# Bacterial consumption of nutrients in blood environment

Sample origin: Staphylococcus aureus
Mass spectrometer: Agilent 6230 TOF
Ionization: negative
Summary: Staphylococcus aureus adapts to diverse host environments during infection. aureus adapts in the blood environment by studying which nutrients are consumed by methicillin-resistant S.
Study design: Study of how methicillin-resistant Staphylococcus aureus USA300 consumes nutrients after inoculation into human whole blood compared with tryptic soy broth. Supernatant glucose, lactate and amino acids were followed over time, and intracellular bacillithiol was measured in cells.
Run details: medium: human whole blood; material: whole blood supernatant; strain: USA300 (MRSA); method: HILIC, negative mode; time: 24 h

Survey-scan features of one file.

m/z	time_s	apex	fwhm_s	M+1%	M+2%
328.985	564	1.3e4	13	-	-
253.094	564	1.3e4	25	-	-
564.894	564	1.1e4	13	-	-
784.826	564	9.5e3	11	-	-
351.091	564	9.1e3	20	-	-
632.881	564	9.0e3	15	-	-
548.921	564	8.8e3	14	-	-
716.841	564	8.6e3	13	-	-
207.086	564	8.5e3	26	-	-
768.851	564	7.7e3	15	-	-
868.786	564	6.8e3	14	-	-
220.951	564	6.7e3	12	-	-
732.815	564	6.7e3	17	-	-
250.129	564	6.2e3	20	-	-
936.775	564	6.1e3	6	-	-
154.976	565	1.2e4	45	-	-
700.867	565	9.2e3	14	-	-
344.960	566	1.4e4	14	-	-
276.974	566	1.1e4	11	-	-
648.855	566	8.3e3	15	-	-
428.921	566	6.8e3	14	-	-
412.945	567	1.3e4	14	-	-
331.001	567	9.4e3	33	-	-
496.907	567	8.9e3	15	-	-
234.100	568	9.4e3	40	-	-
105.960	568	7.6e3	195	-	-
580.868	568	6.8e3	16	-	-
318.117	568	6.4e3	18	-	-
262.087	569	1.3e4	10	-	-
800.794	569	6.1e3	4	-	-
223.080	570	1.2e4	19	-	-
332.988	570	1.1e4	11	-	-
349.102	570	8.6e3	33	-	-
654.794	571	7.9e3	130	-	-
1008.695	572	6.1e3	7	-	-
1022.655	573	8.3e3	8	-	-
778.740	574	8.0e3	130	-	-
678.799	574	7.3e3	19	-	-
696.780	574	6.4e3	39	-	-
874.736	574	6.3e3	26	-	-
269.087	575	1.3e4	33	-	-
1038.005	575	8.8e3	7	-	-
806.744	575	7.3e3	134	-	-
1024.671	576	6.8e3	18	-	-
846.725	576	6.2e3	28	-	-
223.077	577	9.7e3	16	-	-
738.754	577	7.7e3	80	-	-
840.768	577	6.2e3	17	-	-
248.039	579	6.7e3	55	-	-
181.977	581	1.3e4	76	-	-
710.753	581	9.1e3	116	-	-
177.064	581	7.3e3	39	-	-
182.989	582	8.2e3	7	-	-
890.702	582	6.1e3	62	-	-
940.676	583	8.0e3	10	-	-
722.784	584	8.1e3	74	-	-
712.754	584	6.5e3	80	-	-
941.653	584	6.1e3	29	-	-
939.638	585	1.1e4	37	-	-
1021.639	585	1.1e4	12	-	-
754.744	585	5.9e3	12	-	-
1017.659	586	9.5e3	20	68	-
303.002	586	9.0e3	19	-	-
862.699	587	6.5e3	72	-	-
949.670	588	1.5e4	18	69	-
182.990	588	1.0e4	6	-	-
211.082	589	7.7e3	58	-	-
223.041	589	6.7e3	6	-	-
796.715	589	6.6e3	75	-	-
888.698	590	1.0e4	76	-	-
972.664	591	6.9e3	82	60	80
198.946	592	1.4e4	115	-	-
906.675	592	5.9e3	62	-	-
1038.006	593	6.7e3	33	-	-
820.714	594	1.2e4	78	43	62
836.692	594	9.7e3	68	-	-
90.134	594	9.4e3	4	-	-
670.768	594	8.7e3	80	-	-
754.731	594	7.9e3	73	-	-
792.856	595	6.1e3	51	-	-
904.677	596	8.7e3	72	-	-
251.097	596	7.3e3	20	-	-
212.919	599	2.8e4	79	-	-
339.227	599	2.5e4	101	-	-
600.779	599	1.5e4	66	-	-
586.806	599	8.2e3	105	-	-
518.818	599	7.9e3	88	-	-
878.676	599	6.4e3	62	-	-
253.033	599	6.0e3	12	-	-
138.019	600	1.7e4	126	-	-
181.979	600	1.4e4	11	-	-
354.841	600	7.5e3	66	-	-
296.099	601	1.7e4	49	-	-
254.959	601	1.4e4	9	-	-
684.742	601	1.1e4	69	38	57
366.868	601	8.6e3	66	-	-
194.101	602	2.2e4	41	-	-
282.907	602	9.1e3	48	-	-
364.086	603	1.9e4	31	-	-
364.869	604	2.6e4	74	-	-
532.793	604	1.0e4	60	-	-
380.844	604	9.2e3	62	-	-
668.766	605	1.8e4	75	-	-
296.882	605	1.4e4	69	-	-
331.081	605	1.1e4	40	-	-
920.660	605	8.5e3	65	-	-
515.388	605	7.6e3	89	-	-
177.061	605	7.4e3	19	-	-
602.781	605	7.2e3	74	-	-
464.808	605	6.1e3	69	-	-
752.729	606	1.3e4	76	-	-
242.021	606	6.6e3	87	-	-
448.830	607	1.7e4	65	-	-
810.690	607	7.2e3	57	-	-
202.891	607	6.7e3	41	-	-
424.827	607	6.6e3	68	-	-
301.000	608	2.3e4	74	25	-
340.232	608	7.9e3	68	-	-
66.000	608	6.5e3	154	-	-
450.831	608	6.4e3	69	-	-
1022.616	609	8.8e3	8	-	-
744.706	609	6.1e3	39	-	-
434.856	610	8.7e3	84	-	-
177.064	610	7.7e3	40	-	-
302.999	611	1.1e4	74	-	-
579.380	611	9.5e3	149	-	-
674.718	611	6.1e3	16	-	-
438.804	611	6.0e3	66	-	-
112.039	612	2.6e4	109	-	-
516.818	612	2.1e4	74	-	-
90.143	612	1.1e4	6	-	-
658.742	612	8.8e3	75	-	-
726.728	612	8.6e3	75	-	-
226.057	612	6.7e3	21	-	-
296.977	612	6.2e3	55	-	-
700.721	613	6.1e3	60	-	-
1038.018	614	7.5e3	19	-	-
590.754	614	7.4e3	60	-	-
260.908	614	6.2e3	51	-	-
182.024	614	6.0e3	14	-	-
561.393	614	5.9e3	110	-	-
151.050	615	2.7e4	161	-	-
237.087	615	2.4e4	110	-	-
211.087	615	9.7e3	24	-	-
263.093	615	6.8e3	33	-	-
742.705	615	6.8e3	56	-	-
403.263	616	3.0e4	98	-	-
279.076	616	1.6e4	26	-	-
198.010	616	1.2e4	75	-	-
264.108	616	8.5e3	25	-	-
616.757	616	7.5e3	63	-	-
296.979	616	7.4e3	20	-	-
768.706	617	7.4e3	65	-	-
251.100	618	7.6e3	20	-	-
506.791	618	7.5e3	68	-	-
812.693	618	6.9e3	66	-	-
649.512	619	2.0e4	112	-	-
701.484	619	1.3e4	291	-	-
581.525	619	1.0e4	126	46	-
404.266	619	1.0e4	102	-	-
422.829	619	1.0e4	83	-	-
660.745	619	6.7e3	79	-	-
223.045	620	7.9e3	32	-	-
226.053	620	7.3e3	5	-	-
262.910	621	6.3e3	47	-	-
378.102	622	2.5e4	24	-	-
310.115	622	1.6e4	24	-	-
794.715	622	8.2e3	93	-	-
815.476	622	6.7e3	130	-	-
340.864	622	5.9e3	60	-	-
650.516	623	1.1e4	72	-	-
643.414	623	8.1e3	299	-	-
216.020	623	7.4e3	71	-	-
256.953	623	6.3e3	20	-	-
1021.633	624	1.1e4	29	-	-
574.779	624	9.9e3	91	-	-
270.879	624	8.8e3	73	-	-
312.170	624	7.7e3	92	-	-
275.162	624	6.4e3	25	-	-
196.023	624	5.9e3	25	-	-
145.970	625	2.2e4	123	-	-
301.068	625	1.4e4	171	-	-
282.909	625	7.5e3	39	-	-
576.777	625	6.4e3	85	-	-
894.655	625	6.2e3	61	-	-
728.729	627	7.2e3	64	-	-
118.930	628	1.7e4	102	-	-
338.867	628	1.1e4	116	-	-
217.015	628	6.3e3	45	-	-
340.226	628	6.3e3	30	-	-
240.087	629	1.6e4	104	-	-
495.303	629	1.2e4	62	46	-
120.927	629	8.1e3	85	-	-
1021.648	631	1.2e4	10	-	-
642.766	631	1.0e4	109	-	-
204.090	631	7.4e3	14	-	-
213.939	633	2.6e4	98	20	-
644.768	633	7.4e3	104	-	-
449.268	633	6.9e3	133	-	-
301.995	633	6.9e3	15	-	-
